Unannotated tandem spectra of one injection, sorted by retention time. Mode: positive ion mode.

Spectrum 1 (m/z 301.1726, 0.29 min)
| Product m/z | Intensity |
| ---: | ---: |
| 258.1306 | 2 |
| 198.9737 | 4 |
| 191.0409 | 12 |
| 185.9599 | 13 |
| 184.0945 | 48 |
| 182.0787 | 47 |
| 176.0658 | 6 |
| 164.9207 | 7 |
| 162.0502 | 4 |
| 143.0314 | 30 |
| 140.0681 | 100 |
| 135.0028 | 6 |
| 132.9873 | 8 |
| 125.0209 | 27 |
| 96.9219 | 10 |
| 82.9450 | 4 |
| 80.9479 | 21 |
| 74.0967 | 2 |

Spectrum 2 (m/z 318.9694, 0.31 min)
| Product m/z | Intensity |
| ---: | ---: |
| 212.9724 | 3 |
| 204.0561 | 4 |
| 203.0526 | 100 |
| 203.0154 | 8 |
| 191.0407 | 3 |
| 154.9693 | 3 |
| 154.0976 | 3 |
| 138.9065 | 23 |
| 135.0028 | 4 |
| 118.0863 | 2 |
| 87.9770 | 2 |
| 82.9449 | 3 |
| 80.9480 | 93 |

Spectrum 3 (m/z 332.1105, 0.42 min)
| Product m/z | Intensity |
| ---: | ---: |
| 332.1099 | 49 |
| 272.0818 | 15 |
| 248.0798 | 8 |
| 246.1006 | 5 |
| 236.9655 | 5 |
| 230.0704 | 22 |
| 228.0909 | 16 |
| 212.0685 | 100 |
| 211.9964 | 6 |
| 211.1060 | 24 |
| 208.0748 | 5 |
| 204.0910 | 66 |
| 186.0801 | 44 |
| 168.0701 | 5 |
| 166.9632 | 17 |
| 164.9204 | 12 |
| 159.0054 | 37 |
| 149.0598 | 69 |
| 149.0190 | 13 |
| 135.0032 | 23 |
| 132.1019 | 6 |
| 113.9866 | 6 |

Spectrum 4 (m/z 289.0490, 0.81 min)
| Product m/z | Intensity |
| ---: | ---: |
| 279.0648 | 36 |
| 262.0592 | 6 |
| 261.0545 | 100 |
| 243.0432 | 8 |
| 237.9079 | 2 |
| 235.0757 | 12 |
| 233.0603 | 3 |
| 222.0439 | 2 |
| 217.0651 | 21 |
| 215.0493 | 8 |
| 210.0434 | 2 |
| 206.0490 | 3 |
| 192.0333 | 11 |
| 174.0228 | 5 |
| 90.9766 | 5 |
| 84.9598 | 7 |
| 56.9652 | 5 |

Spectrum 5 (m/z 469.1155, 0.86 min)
| Product m/z | Intensity |
| ---: | ---: |
| 469.1163 | 100 |
| 338.0419 | 31 |
| 283.0360 | 31 |
| 253.9683 | 7 |
| 205.0974 | 6 |
| 188.0711 | 9 |
| 130.8857 | 6 |

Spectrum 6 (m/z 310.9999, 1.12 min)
| Product m/z | Intensity |
| ---: | ---: |
| 305.9933 | 32 |
| 288.9848 | 4 |
| 288.9273 | 15 |
| 287.9846 | 81 |
| 260.9308 | 5 |
| 242.0338 | 23 |
| 224.0230 | 100 |
| 223.0353 | 3 |
| 212.7746 | 3 |
| 206.0127 | 18 |
| 198.0440 | 22 |
| 196.0280 | 23 |
| 180.0329 | 20 |
| 178.0174 | 20 |
| 84.0489 | 3 |
| 56.9652 | 4 |

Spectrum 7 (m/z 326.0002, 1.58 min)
| Product m/z | Intensity |
| ---: | ---: |
| 320.9938 | 26 |
| 302.9841 | 37 |
| 298.9360 | 6 |
| 274.9067 | 17 |
| 256.8970 | 6 |
| 247.1186 | 27 |
| 241.0380 | 44 |
| 226.9148 | 5 |
| 224.0316 | 9 |
| 223.0276 | 100 |
| 205.0174 | 18 |
| 151.1255 | 3 |
| 132.0452 | 4 |
| 53.0504 | 3 |

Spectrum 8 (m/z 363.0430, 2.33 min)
| Product m/z | Intensity |
| ---: | ---: |
| 363.0438 | 55 |
| 354.0624 | 9 |
| 353.0594 | 100 |
| 344.0535 | 5 |
| 335.0479 | 32 |
| 317.0352 | 11 |
| 289.0968 | 3 |
| 278.0108 | 2 |
| 226.0499 | 16 |
| 208.0394 | 29 |
| 198.0554 | 6 |
| 186.0528 | 7 |
| 180.0451 | 7 |
| 84.9599 | 7 |

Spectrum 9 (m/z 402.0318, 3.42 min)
| Product m/z | Intensity |
| ---: | ---: |
| 397.0261 | 7 |
| 380.0191 | 10 |
| 379.0160 | 100 |
| 361.0048 | 20 |
| 317.0696 | 12 |
| 299.0576 | 14 |
| 213.0072 | 5 |
| 209.1533 | 5 |
| 191.1431 | 8 |
| 109.0647 | 6 |

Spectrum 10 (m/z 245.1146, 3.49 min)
| Product m/z | Intensity |
| ---: | ---: |
| 245.1147 | 100 |
| 235.0849 | 14 |
| 217.0741 | 26 |
| 199.0632 | 24 |
| 175.0647 | 7 |
| 171.0634 | 5 |
| 170.0601 | 65 |
| 122.0191 | 6 |
| 120.9814 | 5 |
| 102.9704 | 6 |
| 84.9596 | 32 |
| 56.9653 | 20 |
| 52.0813 | 3 |

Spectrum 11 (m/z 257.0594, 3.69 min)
| Product m/z | Intensity |
| ---: | ---: |
| 250.9389 | 3 |
| 234.0434 | 6 |
| 232.9283 | 3 |
| 229.0384 | 53 |
| 212.0317 | 5 |
| 211.0277 | 100 |
| 204.9329 | 3 |
| 193.0169 | 10 |
| 140.0680 | 21 |
| 119.0490 | 4 |
| 84.9596 | 2 |
| 56.9653 | 5 |

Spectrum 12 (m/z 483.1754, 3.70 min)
| Product m/z | Intensity |
| ---: | ---: |
| 464.2679 | 5 |
| 337.2490 | 3 |
| 289.8670 | 3 |
| 148.0468 | 3 |
| 147.0440 | 100 |
| 128.0175 | 27 |
| 126.0219 | 18 |
| 87.9009 | 3 |
| 52.9315 | 2 |
| 50.9959 | 2 |

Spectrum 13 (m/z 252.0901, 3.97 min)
| Product m/z | Intensity |
| ---: | ---: |
| 247.0851 | 100 |
| 229.0745 | 44 |
| 228.9143 | 4 |
| 221.1061 | 14 |
| 203.0953 | 28 |
| 84.9597 | 4 |
| 80.9480 | 5 |
| 56.9653 | 5 |

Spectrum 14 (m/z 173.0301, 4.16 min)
| Product m/z | Intensity |
| ---: | ---: |
| 173.0302 | 2 |
| 150.0142 | 100 |
| 149.9404 | 3 |
| 148.9769 | 13 |
| 132.0035 | 20 |
| 130.9664 | 4 |
| 130.0393 | 6 |
| 125.9606 | 4 |
| 122.0192 | 61 |
| 107.9505 | 2 |
| 99.0031 | 9 |
| 72.0811 | 3 |

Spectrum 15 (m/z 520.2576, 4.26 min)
| Product m/z | Intensity |
| ---: | ---: |
| 520.2627 | 8 |
| 498.2483 | 17 |
| 497.2411 | 100 |
| 480.2340 | 8 |
| 479.2325 | 33 |
| 469.2487 | 4 |
| 452.2413 | 4 |
| 451.2369 | 34 |
| 434.2308 | 3 |
| 433.2257 | 33 |
| 428.9458 | 2 |
| 415.2149 | 10 |
| 397.2053 | 8 |
| 353.9944 | 2 |
| 267.8512 | 2 |
| 148.0037 | 26 |

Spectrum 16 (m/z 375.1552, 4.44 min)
| Product m/z | Intensity |
| ---: | ---: |
| 357.1434 | 34 |
| 277.1759 | 21 |
| 259.1668 | 28 |
| 232.9278 | 6 |
| 129.8467 | 6 |
| 126.8891 | 6 |
| 120.9660 | 100 |
| 101.9938 | 5 |
| 57.9424 | 5 |

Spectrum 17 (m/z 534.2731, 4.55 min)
| Product m/z | Intensity |
| ---: | ---: |
| 511.2577 | 4 |
| 488.2692 | 2 |
| 466.2590 | 12 |
| 465.3150 | 4 |
| 465.2523 | 100 |
| 465.1877 | 3 |
| 448.2478 | 9 |
| 447.2419 | 64 |
| 430.2317 | 3 |
| 429.2305 | 20 |
| 411.2223 | 10 |
| 80.8697 | 2 |
| 55.9282 | 2 |

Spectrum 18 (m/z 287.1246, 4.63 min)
| Product m/z | Intensity |
| ---: | ---: |
| 287.1248 | 100 |
| 252.2661 | 3 |
| 240.9100 | 5 |
| 232.2802 | 3 |
| 223.0644 | 11 |
| 222.8999 | 3 |
| 166.9632 | 12 |
| 84.9599 | 3 |

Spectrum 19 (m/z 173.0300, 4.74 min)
| Product m/z | Intensity |
| ---: | ---: |
| 173.0299 | 2 |
| 150.0142 | 100 |
| 149.9405 | 2 |
| 148.9769 | 10 |
| 132.0036 | 19 |
| 130.9666 | 4 |
| 130.0394 | 4 |
| 125.9611 | 2 |
| 122.0192 | 58 |
| 107.9502 | 2 |
| 99.0032 | 8 |
| 86.0965 | 2 |
| 72.0809 | 2 |

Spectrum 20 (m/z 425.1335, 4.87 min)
| Product m/z | Intensity |
| ---: | ---: |
| 371.2571 | 20 |
| 354.2510 | 24 |
| 353.2471 | 86 |
| 319.2691 | 16 |
| 301.3444 | 17 |
| 220.9346 | 83 |
| 204.0426 | 18 |
| 172.1720 | 15 |
| 90.9765 | 100 |
| 57.9631 | 12 |

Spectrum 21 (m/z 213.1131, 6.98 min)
| Product m/z | Intensity |
| ---: | ---: |
| 213.1138 | 100 |
| 170.1580 | 3 |
| 149.9406 | 7 |
| 145.0437 | 3 |
| 128.1192 | 3 |
| 88.9529 | 5 |
| 88.0758 | 34 |
| 82.9452 | 5 |
| 51.0697 | 3 |

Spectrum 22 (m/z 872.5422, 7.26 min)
| Product m/z | Intensity |
| ---: | ---: |
| 804.5502 | 10 |
| 621.4847 | 21 |
| 583.1164 | 5 |
| 526.3057 | 5 |
| 184.0733 | 20 |
| 146.9819 | 100 |
| 104.1061 | 5 |
| 86.0966 | 58 |
| 71.0734 | 5 |

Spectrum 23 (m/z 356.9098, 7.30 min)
| Product m/z | Intensity |
| ---: | ---: |
| 288.9211 | 21 |
| 220.9347 | 62 |
| 158.9639 | 3 |
| 90.9766 | 100 |

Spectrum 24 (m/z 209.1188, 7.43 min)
| Product m/z | Intensity |
| ---: | ---: |
| 162.0071 | 4 |
| 149.0596 | 11 |
| 145.0000 | 7 |
| 143.9969 | 42 |
| 135.9705 | 5 |
| 125.9862 | 15 |
| 120.9808 | 17 |
| 117.9596 | 5 |
| 102.9703 | 24 |
| 85.9634 | 4 |
| 84.9598 | 100 |
| 56.9653 | 4 |

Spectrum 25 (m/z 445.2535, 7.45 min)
| Product m/z | Intensity |
| ---: | ---: |
| 378.2682 | 18 |
| 377.2666 | 100 |
| 119.0495 | 2 |
| 90.9767 | 35 |

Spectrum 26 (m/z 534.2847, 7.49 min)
| Product m/z | Intensity |
| ---: | ---: |
| 249.1121 | 11 |
| 129.0546 | 2 |
| 121.0649 | 3 |
| 119.0492 | 13 |
| 111.0440 | 3 |
| 106.0732 | 8 |
| 105.0699 | 100 |
| 83.0492 | 3 |
| 81.0337 | 2 |
| 69.0338 | 3 |

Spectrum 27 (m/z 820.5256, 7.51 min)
| Product m/z | Intensity |
| ---: | ---: |
| 185.0774 | 2 |
| 184.0734 | 100 |
| 162.9558 | 21 |
| 146.9818 | 16 |
| 125.0000 | 5 |
| 86.0965 | 41 |
| 71.0733 | 2 |
| 60.0813 | 3 |

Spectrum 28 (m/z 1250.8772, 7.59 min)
| Product m/z | Intensity |
| ---: | ---: |
| 901.2730 | 4 |
| 804.5519 | 12 |
| 621.4832 | 27 |
| 313.2738 | 4 |
| 217.1548 | 3 |
| 146.9818 | 100 |
| 116.9135 | 3 |
| 104.1068 | 4 |
| 95.0856 | 4 |
| 89.0364 | 3 |
| 86.0965 | 51 |
| 83.0854 | 3 |
| 76.8918 | 3 |
| 71.0732 | 3 |
| 53.9005 | 2 |

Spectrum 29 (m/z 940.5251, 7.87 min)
| Product m/z | Intensity |
| ---: | ---: |
| 804.5526 | 11 |
| 745.4717 | 9 |
| 622.4872 | 8 |
| 621.4855 | 28 |
| 519.6816 | 2 |
| 351.2852 | 2 |
| 313.2723 | 5 |
| 299.0615 | 2 |
| 252.7368 | 2 |
| 146.9818 | 100 |
| 133.1011 | 3 |
| 119.0854 | 2 |
| 95.0855 | 5 |
| 91.0543 | 2 |
| 86.0964 | 55 |
| 85.1013 | 2 |
| 81.0702 | 4 |
| 79.0545 | 2 |
| 71.0860 | 3 |
| 71.0733 | 4 |
| 67.0547 | 3 |
| 57.0704 | 4 |

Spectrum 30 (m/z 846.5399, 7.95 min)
| Product m/z | Intensity |
| ---: | ---: |
| 748.8242 | 6 |
| 675.1275 | 6 |
| 635.3173 | 5 |
| 587.8198 | 6 |
| 511.0799 | 6 |
| 205.1130 | 5 |
| 184.0735 | 100 |
| 162.9559 | 10 |
| 146.9819 | 29 |
| 87.0999 | 5 |
| 86.0966 | 49 |
| 71.0859 | 5 |

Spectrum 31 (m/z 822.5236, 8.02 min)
| Product m/z | Intensity |
| ---: | ---: |
| 754.5398 | 2 |
| 185.0765 | 7 |
| 184.0733 | 100 |
| 162.9558 | 7 |
| 146.9816 | 40 |
| 125.0000 | 6 |
| 95.0857 | 3 |
| 86.0965 | 42 |
| 83.0857 | 3 |
| 57.0704 | 3 |

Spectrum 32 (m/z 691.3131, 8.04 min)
| Product m/z | Intensity |
| ---: | ---: |
| 691.3138 | 92 |
| 535.6770 | 2 |
| 533.3359 | 2 |
| 509.8171 | 2 |
| 428.9896 | 2 |
| 354.1929 | 2 |
| 185.0770 | 19 |
| 184.0733 | 100 |
| 181.0268 | 3 |
| 124.9997 | 6 |
| 86.0965 | 8 |

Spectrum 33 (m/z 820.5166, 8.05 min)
| Product m/z | Intensity |
| ---: | ---: |
| 185.0778 | 2 |
| 184.0733 | 100 |
| 162.9558 | 13 |
| 146.9819 | 14 |
| 124.9997 | 6 |
| 86.0965 | 34 |
| 71.0732 | 3 |
| 60.0812 | 4 |

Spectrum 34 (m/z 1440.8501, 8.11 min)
| Product m/z | Intensity |
| ---: | ---: |
| 804.5487 | 10 |
| 745.4774 | 8 |
| 622.4886 | 3 |
| 621.4865 | 31 |
| 313.2732 | 5 |
| 184.0730 | 14 |
| 146.9817 | 100 |
| 109.1017 | 2 |
| 95.0855 | 3 |
| 93.0699 | 2 |
| 91.0543 | 2 |
| 86.0965 | 59 |
| 85.1013 | 3 |
| 83.0858 | 2 |
| 81.0701 | 3 |
| 71.0733 | 3 |
| 67.0545 | 2 |
| 57.0704 | 3 |

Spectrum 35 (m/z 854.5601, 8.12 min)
| Product m/z | Intensity |
| ---: | ---: |
| 671.5006 | 9 |
| 305.9794 | 2 |
| 185.0765 | 8 |
| 184.0733 | 100 |
| 146.9817 | 34 |
| 124.9999 | 6 |
| 104.1068 | 2 |
| 95.0855 | 2 |
| 86.0965 | 41 |
| 81.0699 | 3 |
| 67.0547 | 2 |
| 60.0813 | 2 |

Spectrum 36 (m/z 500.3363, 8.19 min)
| Product m/z | Intensity |
| ---: | ---: |
| 485.3102 | 15 |
| 484.3079 | 13 |
| 357.2617 | 10 |
| 356.2596 | 100 |
| 242.1192 | 9 |
| 218.1163 | 6 |
| 190.0011 | 6 |
| 149.8363 | 6 |

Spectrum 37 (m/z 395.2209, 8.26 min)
| Product m/z | Intensity |
| ---: | ---: |
| 383.8021 | 6 |
| 367.1953 | 9 |
| 354.1951 | 6 |
| 349.1896 | 43 |
| 331.1772 | 100 |
| 313.1678 | 24 |
| 203.0202 | 8 |
| 191.0211 | 6 |
| 189.0061 | 60 |
| 187.0258 | 9 |
| 185.0107 | 7 |
| 181.0523 | 7 |
| 177.0060 | 37 |
| 174.9899 | 53 |
| 173.0107 | 34 |
| 167.0973 | 5 |
| 158.9949 | 23 |
| 145.0159 | 7 |
| 131.0000 | 9 |
| 116.9844 | 9 |
| 116.9720 | 26 |
| 98.9895 | 6 |

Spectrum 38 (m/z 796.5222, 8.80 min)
| Product m/z | Intensity |
| ---: | ---: |
| 185.0770 | 5 |
| 184.0733 | 100 |
| 162.9554 | 12 |
| 146.9814 | 16 |
| 125.0000 | 5 |
| 86.0965 | 28 |

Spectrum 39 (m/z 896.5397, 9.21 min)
| Product m/z | Intensity |
| ---: | ---: |
| 645.4886 | 13 |
| 479.9583 | 7 |
| 319.0913 | 7 |
| 264.1379 | 7 |
| 258.9768 | 6 |
| 146.9818 | 100 |
| 90.9654 | 5 |
| 86.0964 | 59 |
| 72.0722 | 6 |
| 69.0708 | 5 |
